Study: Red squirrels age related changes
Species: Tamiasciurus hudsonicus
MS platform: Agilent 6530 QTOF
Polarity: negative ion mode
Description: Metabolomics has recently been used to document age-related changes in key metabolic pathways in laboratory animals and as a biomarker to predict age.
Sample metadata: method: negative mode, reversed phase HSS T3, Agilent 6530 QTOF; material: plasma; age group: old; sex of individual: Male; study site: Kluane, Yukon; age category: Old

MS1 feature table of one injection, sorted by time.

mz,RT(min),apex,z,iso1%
646.289,22.04,2.9e3,1,36
957.595,22.04,2.7e3,1,53
518.285,22.04,2.7e3,-,-
724.305,22.04,2.3e3,1,44
576.206,22.04,2.0e3,1,47
718.285,22.04,1.7e3,1,38
923.593,22.04,1.6e3,1,54
397.266,22.05,5.1e3,-,-
602.300,22.05,3.1e3,-,-
583.326,22.06,9.4e3,-,-
498.322,22.06,4.8e3,1,38
568.269,22.06,4.2e3,1,41
638.329,22.06,1.9e3,1,28
163.897,22.06,1.9e3,-,-
438.269,22.06,1.8e3,-,-
467.311,22.07,6.6e3,-,-
582.265,22.07,3.4e3,-,-
173.926,22.07,2.7e3,-,-
361.239,22.07,2.7e3,1,29
546.286,22.07,2.7e3,1,42
600.210,22.07,1.7e3,-,-
144.923,22.08,9.5e3,1,14
407.288,22.08,7.4e3,1,25
131.944,22.08,4.8e3,-,-
174.955,22.08,4.0e3,-,-
678.240,22.08,2.8e3,1,47
553.333,22.08,2.4e3,-,-
117.929,22.08,2.2e3,-,-
132.938,22.08,2.0e3,-,-
119.908,22.08,1.7e3,-,-
378.267,22.09,4.7e3,-,-
552.327,22.09,3.6e3,-,-
540.331,22.09,2.9e3,-,-
271.227,22.09,2.6e3,1,25
335.221,22.09,6.1e3,-,-
862.554,22.09,2.7e3,1,34
351.253,22.10,7.6e3,1,21
832.570,22.10,5.7e3,1,46
535.330,22.10,2.6e3,-,-
434.299,22.10,1.7e3,-,-
409.288,22.10,1.7e3,-,-
637.265,22.11,3.1e3,-,-
694.288,22.11,2.5e3,1,43
816.575,22.11,2.2e3,-,-
379.269,22.11,2.1e3,-,-
870.583,22.11,1.9e3,1,40
269.212,22.11,1.7e3,-,-
650.277,22.12,9.6e3,1,42
349.238,22.12,8.8e3,-,-
401.290,22.12,5.3e3,1,25
868.573,22.12,3.2e3,1,48
504.310,22.13,9.5e3,1,30
701.446,22.13,2.8e3,-,-
213.186,22.13,2.1e3,-,-
447.190,22.13,2.1e3,-,-
367.246,22.14,9.1e3,1,21
621.506,22.14,3.5e3,-,-
956.712,22.14,3.0e3,-,-
283.229,22.14,4.3e3,1,19
386.198,22.14,4.2e3,-,-
382.182,22.14,2.3e3,-,-
399.189,22.14,2.1e3,1,35
335.235,22.15,8.4e3,1,25
842.592,22.15,8.2e3,1,49
591.342,22.15,2.6e3,-,-
479.311,22.16,4.3e3,-,-
528.310,22.16,2.7e3,-,-
439.308,22.16,2.5e3,-,-
674.277,22.16,1.9e3,-,-
479.305,22.17,4.5e3,-,-
953.566,22.17,4.2e3,-,-
576.205,22.17,2.8e3,-,-
600.204,22.17,1.9e3,1,46
293.212,22.18,5.1e3,1,25
977.566,22.18,4.5e3,1,61
409.294,22.18,2.5e3,-,-
249.188,22.18,2.2e3,-,-
794.592,22.19,7.1e3,1,44
544.269,22.19,5.4e3,1,27
441.321,22.19,4.2e3,1,34
568.271,22.19,3.3e3,1,33
626.278,22.19,5.3e3,1,39
947.617,22.19,2.6e3,1,81
225.185,22.19,2.6e3,-,-
946.637,22.19,2.3e3,-,-
483.330,22.19,2.0e3,1,39
365.268,22.20,6.2e3,1,35
421.295,22.20,3.5e3,-,-
481.322,22.20,2.4e3,-,-
846.583,22.20,2.2e3,1,46
970.636,22.20,1.8e3,-,-
870.587,22.21,2.8e3,1,54
305.248,22.22,2.9e3,1,31
894.586,22.22,2.9e3,1,61
868.571,22.22,2.6e3,1,58
459.309,22.22,1.8e3,-,-
432.220,22.22,1.7e3,-,-
700.306,22.23,3.2e3,1,37
331.263,22.23,2.8e3,-,-
595.385,22.23,2.3e3,-,-
694.285,22.23,2.0e3,1,37
437.319,22.23,1.8e3,-,-
215.032,22.23,1.8e3,-,-
622.292,22.24,3.7e3,1,42
257.212,22.24,3.2e3,-,-
309.175,22.24,2.0e3,1,18
163.897,22.24,2.0e3,-,-
119.908,22.24,1.9e3,-,-
521.346,22.24,2.7e3,1,40
248.962,22.24,1.9e3,-,-
144.923,22.25,8.8e3,1,16
658.333,22.25,6.2e3,1,35
385.238,22.25,4.1e3,-,-
882.584,22.25,3.5e3,1,56
523.359,22.25,2.8e3,-,-
369.242,22.25,2.7e3,1,26
908.600,22.25,2.4e3,1,64
512.333,22.26,6.0e3,1,32
381.260,22.26,4.7e3,-,-
319.264,22.26,4.3e3,1,24
503.317,22.26,3.5e3,-,-
174.955,22.26,3.4e3,-,-
465.318,22.26,3.4e3,1,35
523.364,22.26,3.3e3,-,-
464.291,22.26,3.3e3,-,-
134.892,22.26,3.2e3,-,-
399.239,22.26,2.8e3,-,-
648.307,22.26,2.7e3,-,-
662.275,22.26,2.1e3,-,-
132.937,22.26,1.8e3,-,-
469.344,22.27,3.8e3,-,-
339.254,22.27,3.7e3,-,-
407.282,22.27,1.9e3,-,-
502.295,22.28,8.1e3,-,-
461.327,22.28,7.6e3,1,30
612.263,22.28,7.1e3,-,-
858.586,22.28,5.9e3,1,54
614.347,22.28,5.6e3,1,40
676.304,22.28,5.3e3,-,-
598.293,22.28,4.5e3,-,-
670.290,22.28,2.3e3,-,-
579.371,22.28,2.1e3,-,-
393.284,22.28,1.7e3,-,-
599.306,22.28,1.6e3,-,-
487.294,22.29,1.2e4,1,23
626.278,22.29,9.0e3,1,41
511.294,22.29,4.0e3,-,-
481.318,22.29,3.8e3,-,-
790.558,22.29,2.1e3,1,53
526.295,22.31,9.6e3,1,36
480.310,22.33,1.2e4,-,-
271.227,22.33,3.9e3,1,19
389.270,22.34,5.2e3,1,27
520.266,22.34,3.7e3,-,-
327.255,22.34,3.5e3,1,17
613.267,22.34,2.2e3,-,-
973.626,22.34,6.6e3,1,57
275.202,22.34,6.3e3,1,26
413.272,22.34,3.6e3,-,-
997.627,22.35,6.4e3,1,61
634.341,22.35,2.2e3,-,-
546.286,22.35,2.0e3,-,-
423.311,22.36,7.8e3,1,35
649.431,22.36,2.6e3,1,53
351.253,22.36,2.5e3,-,-
466.305,22.36,2.4e3,-,-
179.056,22.36,2.4e3,-,-
460.285,22.37,1.2e4,-,-
676.299,22.37,6.1e3,-,-
662.278,22.37,3.7e3,1,41
380.131,22.37,2.5e3,-,-
319.191,22.37,2.4e3,-,-
720.304,22.37,1.8e3,1,42
297.243,22.38,6.7e3,1,26
578.346,22.38,6.7e3,1,38
409.305,22.38,4.8e3,1,33
648.305,22.38,3.3e3,1,40
726.324,22.38,3.1e3,1,39
598.290,22.38,2.3e3,-,-
570.291,22.38,2.1e3,-,-
174.952,22.38,1.8e3,-,-
383.262,22.38,1.7e3,-,-
353.204,22.38,1.6e3,-,-
604.319,22.39,1.0e4,1,37
367.245,22.39,5.4e3,-,-
447.311,22.39,5.3e3,1,31
682.335,22.39,4.9e3,1,37
365.267,22.39,4.5e3,-,-
381.261,22.39,4.1e3,-,-
433.297,22.39,3.1e3,1,34
481.331,22.39,3.1e3,-,-
375.255,22.39,2.7e3,1,39
588.329,22.39,2.0e3,-,-
469.338,22.39,2.0e3,1,43
174.956,22.39,1.9e3,-,-
750.321,22.39,1.8e3,-,-
119.909,22.39,1.8e3,-,-
483.339,22.39,1.6e3,-,-
451.321,22.39,3.9e3,-,-
407.281,22.39,2.3e3,-,-
